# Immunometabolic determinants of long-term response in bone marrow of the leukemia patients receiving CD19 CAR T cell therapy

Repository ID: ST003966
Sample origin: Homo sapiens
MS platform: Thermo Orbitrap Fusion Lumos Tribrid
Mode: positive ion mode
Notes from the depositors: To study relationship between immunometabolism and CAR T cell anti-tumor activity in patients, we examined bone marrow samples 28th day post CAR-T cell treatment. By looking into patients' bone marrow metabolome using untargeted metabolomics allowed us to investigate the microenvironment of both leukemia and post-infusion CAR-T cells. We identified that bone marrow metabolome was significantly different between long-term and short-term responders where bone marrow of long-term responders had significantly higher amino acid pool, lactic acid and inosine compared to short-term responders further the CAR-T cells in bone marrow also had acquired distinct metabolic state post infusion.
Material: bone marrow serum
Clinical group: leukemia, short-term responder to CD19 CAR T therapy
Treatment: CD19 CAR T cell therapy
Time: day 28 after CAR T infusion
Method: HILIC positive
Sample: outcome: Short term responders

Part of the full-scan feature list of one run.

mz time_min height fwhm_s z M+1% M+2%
268.0903 6.38 2.3e5 3 - - -
165.1134 6.38 2.0e5 19 - - -
83.0603 6.39 8.8e5 4 - - -
244.0792 6.39 5.3e5 7 1 9 -
378.2402 6.40 3.4e5 3 1 22 -
140.0019 6.43 1.8e6 23 1 5 -
89.0345 6.43 1.5e6 4 - - -
191.0849 6.43 5.5e5 5 - - -
223.1694 6.43 3.5e5 3 - - -
439.1940 6.43 2.1e5 2 - - -
181.0285 6.44 1.2e6 29 1 8 -
257.2265 6.44 1.0e6 4 1 18 -
124.0869 6.44 7.4e5 6 - - -
104.1070 6.44 6.1e5 7 - - -
200.0230 6.44 3.8e5 26 - - -
535.2874 6.44 2.2e5 4 1 26 -
76.0757 6.45 2.9e5 3 - - -
335.2793 6.45 2.7e5 45 - - -
542.1491 6.46 4.4e5 4 1 22 -
216.1707 6.46 2.2e5 4 - - -
162.9070 6.46 1.9e5 8 - - -
125.1073 6.47 9.3e5 21 1 8 -
152.0706 6.47 4.1e5 19 - - -
119.0681 6.48 4.4e5 4 - - -
296.1495 6.48 4.2e5 4 - - -
145.1336 6.48 1.6e5 3 - - -
242.1000 6.49 7.3e5 2 - - -
220.1180 6.49 4.6e5 3 - - -
104.0818 6.49 3.9e5 2 - - -
132.0521 6.49 3.2e5 4 - - -
377.1664 6.49 3.2e5 43 - - -
352.2248 6.49 1.6e5 4 - - -
200.1281 6.50 6.0e5 8 - - -
167.0952 6.50 5.0e5 4 - - -
246.0908 6.50 2.4e5 4 - - -
274.1651 6.50 2.1e5 3 - - -
408.1799 6.50 2.0e5 9 - - -
238.1439 6.50 1.8e5 30 - - -
265.0577 6.51 3.3e5 7 - - -
536.1977 6.51 2.1e5 4 - - -
276.1805 6.52 1.3e6 3 1 17 -
399.2506 6.52 4.9e5 44 - - -
211.0535 6.52 4.5e5 7 - - -
335.0456 6.52 3.8e5 5 - - -
283.0306 6.52 3.4e5 5 - - -
178.2874 6.52 2.9e5 2 - - -
275.1102 6.52 2.9e5 5 - - -
332.1689 6.52 2.3e5 3 - - -
254.1609 6.52 2.3e5 3 - - -
389.0915 6.52 2.3e5 3 - - -
204.0196 6.52 2.1e5 10 - - -
270.1549 6.52 2.1e5 3 - - -
333.1720 6.52 2.1e5 2 - - -
388.0883 6.52 1.9e5 5 - - -
267.0148 6.52 1.8e5 3 - - -
564.1319 6.52 1.6e5 3 - - -
352.0825 6.52 1.5e5 3 - - -
119.0685 6.53 1.8e6 5 1 7 9
144.0808 6.53 1.2e6 4 - - -
243.0531 6.53 9.9e5 3 1 18 -
150.0630 6.53 9.1e5 4 1 8 -
218.0925 6.53 8.1e5 4 1 11 -
221.0922 6.53 7.7e5 19 1 17 -
108.0524 6.53 6.2e5 5 - - -
132.0807 6.53 6.2e5 4 - - -
336.0489 6.53 6.1e5 5 1 20 -
149.0597 6.53 5.3e5 5 - - -
370.1155 6.53 5.3e5 5 - - -
131.0491 6.53 5.0e5 4 - - -
371.1188 6.53 4.8e5 5 - - -
249.0611 6.53 4.2e5 4 - - -
130.0651 6.53 3.7e5 5 - - -
145.0841 6.53 3.1e5 5 - - -
409.1865 6.53 2.6e5 4 - - -
253.1282 6.53 2.1e5 7 - - -
264.0544 6.53 2.1e5 7 - - -
117.0573 6.53 2.1e5 4 - - -
409.1268 6.53 2.0e5 4 - - -
308.1477 6.53 2.0e5 4 - - -
282.0271 6.53 1.9e5 4 - - -
223.0551 6.53 1.7e5 9 - - -
191.0897 6.53 1.7e5 4 - - -
142.0651 6.53 1.6e5 4 - - -
115.0542 6.53 1.6e5 4 - - -
159.0917 6.54 1.6e6 4 1 10 -
146.0600 6.54 1.5e6 4 1 9 -
132.0525 6.54 8.8e5 4 - - -
200.9966 6.54 5.7e5 14 - - -
92.0575 6.54 5.4e5 5 - - -
170.0599 6.54 4.7e5 4 1 17 -
107.0491 6.54 4.2e5 5 - - -
168.0863 6.54 3.0e5 5 - - -
130.0857 6.54 2.6e5 2 - - -
143.0729 6.54 2.5e5 4 - - -
210.0502 6.54 2.1e5 7 - - -
186.9932 6.54 1.8e5 11 - - -
537.2002 6.54 1.5e5 5 - - -
91.0542 6.55 5.7e5 6 - - -
145.0760 6.55 3.7e5 5 - - -
157.0760 6.55 1.8e5 4 - - -
163.0536 6.56 6.4e5 10 - - -
139.9879 6.56 3.0e5 14 - - -
274.2741 6.56 1.6e5 11 - - -
230.1864 6.57 3.4e5 3 - - -
210.0737 6.57 1.6e5 3 - - -
139.0502 6.57 6.5e5 4 - - -
131.0895 6.57 4.3e5 2 - - -
537.8789 6.57 1.5e5 19 - - -
512.1588 6.57 1.5e5 4 - - -
252.0197 6.58 9.2e5 39 1 8 -
279.0934 6.58 6.9e5 4 1 16 -
89.0345 6.58 6.6e5 5 - - -
301.0614 6.58 5.2e5 5 1 20 -
210.9931 6.58 5.1e5 38 - - -
314.1388 6.58 3.3e5 4 1 23 -
248.0428 6.58 2.8e5 4 - - -
337.1428 6.58 2.8e5 9 - - -
246.0948 6.58 2.4e5 3 - - -
445.1776 6.58 2.1e5 15 - - -
269.0995 6.58 1.6e5 18 - - -
348.2379 6.58 1.5e5 4 - - -
94.0651 6.59 6.5e5 5 - - -
166.1568 6.59 3.6e5 5 - - -
121.1575 6.59 2.4e5 5 - - -
140.0675 6.59 2.2e5 3 - - -
233.0633 6.59 1.8e5 3 - - -
120.0443 6.59 1.6e5 5 - - -
192.0655 6.60 1.6e6 4 1 12 -
231.0741 6.60 6.2e5 3 - - -
146.0600 6.60 5.9e5 3 - - -
136.0757 6.60 5.6e5 4 1 19 -
80.1309 6.60 5.5e5 10 - - -
253.0560 6.60 3.5e5 5 - - -
279.0841 6.60 2.4e5 3 - - -
346.2224 6.60 1.7e5 4 - - -
230.0701 6.60 1.7e5 4 - - -
267.1204 6.61 3.0e5 3 - - -
230.1391 6.61 2.6e5 5 - - -
133.0989 6.61 2.0e5 5 - - -
168.1599 6.61 1.5e5 6 - - -
126.1364 6.62 5.5e5 29 - - -
177.0693 6.62 4.4e5 6 - - -
219.0266 6.62 3.7e5 3 - - -
202.1550 6.62 2.8e5 4 - - -
180.0492 6.62 2.2e5 4 - - -
189.1450 6.62 1.6e5 6 - - -
178.0863 6.63 1.1e6 3 1 14 -
258.1085 6.63 3.8e5 3 - - -
126.0662 6.63 3.8e5 2 - - -
220.1809 6.63 3.0e5 6 - - -
158.0672 6.63 2.3e5 14 - - -
302.1964 6.64 5.6e5 6 1 16 -
85.0284 6.64 3.2e5 3 - - -
112.0618 6.65 3.7e5 2 - - -
177.1347 6.65 2.5e5 7 - - -
184.0903 6.66 1.1e6 5 - - -
263.1392 6.68 8.8e5 3 1 22 -
156.0421 6.68 7.3e5 4 - - -
124.0869 6.68 6.0e5 13 - - -
162.1237 6.68 1.8e5 6 - - -
235.1654 6.69 1.1e6 3 1 13 -
257.1472 6.69 9.1e5 3 - - -
119.0830 6.69 7.5e5 6 - - -
253.1184 6.69 6.9e5 4 1 13 -
287.0457 6.69 2.9e5 7 - - -
126.1025 6.69 2.9e5 3 - - -
104.9923 6.69 2.4e5 13 - - -
216.0545 6.69 1.6e5 5 - - -
109.0760 6.69 1.5e5 4 - - -
125.1072 6.70 8.9e5 4 - - -
302.9957 6.71 1.6e5 12 - - -
131.1179 6.72 1.2e6 3 - - -
89.0345 6.72 1.0e6 6 - - -
260.1494 6.72 8.2e5 3 1 12 -
114.0913 6.72 4.4e5 4 - - -
122.0712 6.72 1.6e5 3 - - -
265.1118 6.73 5.1e5 3 - - -
291.2532 6.73 3.8e5 44 - - -
286.1075 6.74 1.2e6 3 1 22 -
125.1072 6.74 9.0e5 2 - - -
118.1225 6.74 7.6e5 10 - - -
120.0807 6.74 6.0e5 6 - - -
381.1058 6.74 4.0e5 3 - - -
203.1390 6.74 2.6e5 3 - - -
240.1020 6.74 2.4e5 3 - - -
80.9478 6.74 2.2e5 13 - - -
308.0895 6.74 2.1e5 3 - - -
241.1297 6.74 1.6e5 3 - - -
275.1102 6.74 1.5e5 11 - - -
179.0048 6.75 1.5e5 4 - - -
223.1078 6.76 1.1e6 5 1 11 -
148.0968 6.76 8.2e5 5 1 8 -
231.0840 6.76 7.1e5 3 - - -
344.2068 6.76 3.2e5 4 - - -
294.1338 6.76 3.0e5 34 1 20 -
108.0477 6.76 1.8e5 3 - - -
242.0999 6.76 1.7e5 2 - - -
173.0784 6.76 1.5e5 10 - - -
245.0370 6.77 5.5e5 12 - - -
301.0614 6.77 4.3e5 4 1 21 -
112.0617 6.77 3.9e5 6 - - -
98.0712 6.77 3.8e5 10 - - -
308.2797 6.77 3.0e5 44 - - -
430.1617 6.77 2.6e5 6 - - -
337.1428 6.77 2.2e5 5 - - -
305.2688 6.77 2.0e5 43 - - -
180.9784 6.77 1.9e5 10 - - -
285.0945 6.77 1.8e5 42 - - -
174.1237 6.77 1.7e5 6 - - -
79.0416 6.77 1.7e5 5 - - -
176.0658 6.78 5.6e5 6 - - -
359.1245 6.78 4.3e5 7 - - -
248.0428 6.78 3.5e5 5 - - -
266.1387 6.78 2.9e5 8 1 31 -
300.1556 6.78 2.8e5 3 - - -
279.0388 6.78 2.5e5 9 - - -
322.1373 6.78 2.2e5 3 - - -
133.0989 6.78 1.8e5 5 - - -
75.0552 6.78 1.8e5 7 - - -
116.0706 6.78 1.7e5 45 - - -
230.0701 6.78 1.7e5 6 - - -
145.0760 6.79 4.0e5 6 - - -
111.0164 6.79 3.3e5 6 - - -
80.0494 6.79 2.7e5 6 - - -
226.1803 6.79 1.8e5 7 - - -
122.0811 6.80 7.4e5 7 - - -
200.9966 6.80 6.8e5 10 - - -
228.0198 6.80 6.3e5 7 - - -
278.1387 6.80 5.3e5 40 - - -
163.0535 6.80 4.4e5 6 - - -
218.0924 6.80 4.1e5 7 1 15 -
162.9070 6.80 3.9e5 13 - - -
200.0230 6.80 3.7e5 11 - - -
139.9878 6.80 3.3e5 10 - - -
201.0692 6.80 3.0e5 5 - - -
228.1959 6.80 2.4e5 40 - - -
229.0038 6.80 2.0e5 40 - - -
128.0818 6.80 1.6e5 7 - - -
348.9790 6.80 1.5e5 6 - - -
98.0964 6.81 1.8e6 3 1 7 -
199.0012 6.81 1.7e6 10 - - -
181.0285 6.81 1.3e6 10 - - -
125.1073 6.81 9.3e5 5 - - -
83.0603 6.81 9.0e5 17 - - -
88.0756 6.81 6.5e5 8 - - -
427.2075 6.81 4.8e5 3 1 31 -
72.0807 6.81 4.4e5 5 - - -
157.9746 6.81 4.1e5 9 - - -
158.0124 6.81 2.8e5 10 - - -
91.0502 6.81 2.3e5 6 - - -
220.1333 6.81 1.9e5 9 - - -
194.1176 6.81 1.7e5 17 - - -
527.0488 6.81 1.7e5 3 - - -
199.9989 6.81 1.6e5 7 - - -
124.0869 6.82 6.1e5 5 - - -
217.1047 6.82 4.6e5 12 - - -
100.0869 6.82 2.3e5 10 - - -
237.0871 6.82 2.2e5 3 - - -
225.2075 6.82 2.0e5 7 - - -
313.2353 6.82 1.7e5 13 - - -
159.9700 6.82 1.6e5 9 - - -
130.0975 6.82 3.2e5 5 - - -
261.0110 6.82 1.7e5 3 - - -
94.9296 6.84 1.2e6 7 - - -
114.8929 6.84 1.1e6 9 - - -
233.0789 6.84 1.0e6 3 - - -
392.9064 6.84 1.0e6 7 - - -
329.2090 6.84 8.7e5 10 1 15 -
312.9023 6.84 8.0e5 2 - - -
373.2349 6.84 5.8e5 9 - - -
332.0895 6.84 5.5e5 2 - - -
424.2826 6.84 5.0e5 2 - - -
305.9907 6.84 4.9e5 2 - - -
210.0116 6.84 4.7e5 3 - - -
403.9677 6.84 4.6e5 5 - - -
158.0402 6.84 4.4e5 2 - - -
243.0015 6.84 4.2e5 2 - - -
276.9847 6.84 2.8e5 3 - - -
241.9978 6.84 2.8e5 5 - - -
139.9146 6.84 2.3e5 15 - - -
96.9277 6.84 2.2e5 9 - - -
416.8956 6.85 5.9e5 6 - - -
317.9238 6.85 5.0e5 6 - - -
330.7881 6.85 2.9e5 7 - - -
237.8916 6.85 2.6e5 7 - - -
437.2064 6.85 1.9e5 8 - - -
178.2905 6.86 5.7e5 4 - - -
288.8891 6.86 2.9e5 5 - - -
264.9279 6.86 2.4e5 5 - - -
152.9350 6.86 1.6e5 4 - - -
116.8908 6.86 1.6e5 8 - - -
166.9507 6.87 1.1e6 6 - - -
406.8269 6.87 5.0e5 6 - - -
190.9119 6.87 4.8e5 6 - - -
504.8037 6.87 4.4e5 5 - - -
362.9049 6.87 4.3e5 4 - - -
79.9897 6.87 3.3e5 6 - - -
506.8012 6.87 3.3e5 5 - - -
604.7791 6.87 2.8e5 4 - - -
602.7807 6.87 2.3e5 4 - - -
386.8657 6.87 2.3e5 6 - - -
164.9351 6.87 1.8e5 6 - - -
434.8676 6.88 1.8e6 4 - - -
532.8447 6.88 1.6e6 4 1 16 13
630.8222 6.88 1.2e6 3 - - -
318.8787 6.88 1.1e6 4 - - -
178.2877 6.88 6.0e5 3 - - -
83.2228 6.88 4.7e5 4 - - -
728.7992 6.88 4.1e5 3 - - -
320.8772 6.88 3.5e5 4 - - -
83.2244 6.88 3.4e5 4 - - -
312.8453 6.88 2.9e5 6 - - -
192.9065 6.88 2.4e5 6 - - -
612.8495 6.88 1.8e5 5 - - -
122.9246 6.88 1.8e5 4 - - -
83.7237 6.88 1.8e5 3 - - -
77.9263 6.88 1.6e5 3 - - -
416.8557 6.88 1.6e5 2 - - -
83.7225 6.88 1.6e5 4 - - -
140.9363 6.89 1.0e6 4 - - -
220.9016 6.89 4.3e5 4 - - -
236.9012 6.89 3.5e5 2 - - -
96.9252 6.89 2.8e5 6 - - -
192.9664 6.89 2.7e5 4 - - -
374.8271 6.89 2.4e5 6 - - -
168.9488 6.89 1.9e5 6 - - -
210.8728 6.90 3.0e5 6 - - -
486.8370 6.90 2.1e5 4 - - -
290.8840 6.91 7.1e5 7 - - -
372.8293 6.91 6.9e5 6 - - -
610.8511 6.91 4.7e5 5 - - -
514.8724 6.91 3.5e5 6 - - -
292.8820 6.91 2.5e5 4 - - -
206.9822 6.91 1.6e5 6 - - -
318.9185 6.92 1.5e6 7 - - -
178.8735 6.92 8.3e5 7 - - -
232.8110 6.92 6.3e5 11 - - -
394.9045 6.92 2.6e5 7 - - -
273.1362 6.92 2.3e5 7 - - -
234.8091 6.92 1.8e5 10 - - -
294.9296 6.93 7.6e5 5 - - -
189.0524 6.93 5.6e5 11 - - -
314.8982 6.93 3.1e5 7 - - -
224.0684 6.93 2.7e5 3 - - -
365.9206 6.93 1.8e5 5 - - -
157.0455 6.93 1.6e5 2 - - -
186.1125 6.94 5.8e5 3 - - -
343.2243 6.94 3.9e5 9 - - -
300.9465 6.94 3.7e5 3 - - -
237.9878 6.94 3.2e5 4 - - -
316.0947 6.94 3.1e5 4 - - -
277.1048 6.94 2.6e5 12 - - -
120.9662 6.94 2.1e5 7 - - -
357.2400 6.94 1.6e5 5 - - -
261.0735 6.94 1.5e5 4 - - -
125.1073 6.95 6.1e5 3 - - -
251.1368 6.95 2.0e5 9 - - -
196.9524 6.95 1.7e5 9 - - -
566.0643 6.95 1.6e5 3 - - -
490.1529 6.96 5.9e5 3 1 28 -
132.1019 6.96 5.5e5 5 - - -
528.1085 6.96 1.9e5 3 - - -
225.9703 6.97 1.1e6 5 - - -
100.0869 6.97 2.0e5 9 - - -
323.9472 6.97 1.8e5 5 - - -
202.9693 6.97 1.7e5 13 - - -
227.9681 6.97 1.6e5 5 - - -
102.0372 6.99 1.0e6 5 - - -
194.8548 6.99 5.3e5 11 - - -
102.0549 6.99 1.7e5 12 - - -
133.0317 6.99 1.4e6 5 1 5 3
209.9962 6.99 5.9e5 5 - - -
104.0528 6.99 3.3e5 5 - - -
89.0345 6.99 2.9e5 9 - - -
265.1769 6.99 2.3e5 19 - - -
377.1659 6.99 2.2e5 17 - - -
148.0427 6.99 2.1e5 5 - - -
194.0222 6.99 1.8e5 4 - - -
167.0895 6.99 1.5e5 22 - - -
88.0756 7.00 4.7e5 11 - - -
139.9878 7.00 2.8e5 6 - - -
107.0896 7.00 1.7e5 9 - - -
124.0869 7.01 6.7e5 6 - - -
160.9013 7.01 4.5e5 10 - - -
258.1701 7.01 1.7e5 5 - - -
150.0774 7.02 9.2e5 4 1 8 -
195.0530 7.02 6.0e5 5 - - -
97.0759 7.02 3.2e5 18 - - -
286.1286 7.03 5.0e5 3 - - -
179.0791 7.03 4.8e5 5 - - -
74.0599 7.03 2.5e5 22 - - -
262.1650 7.04 8.1e5 4 1 15 -
128.0817 7.04 1.6e5 9 - - -
74.0964 7.05 1.4e6 10 - - -
83.0603 7.05 1.0e6 9 1 5 -
125.1072 7.05 9.2e5 7 - - -
247.1664 7.05 4.9e5 19 - - -
118.1226 7.05 4.3e5 9 - - -
130.1590 7.05 3.7e5 10 - - -
278.1384 7.05 3.6e5 20 - - -
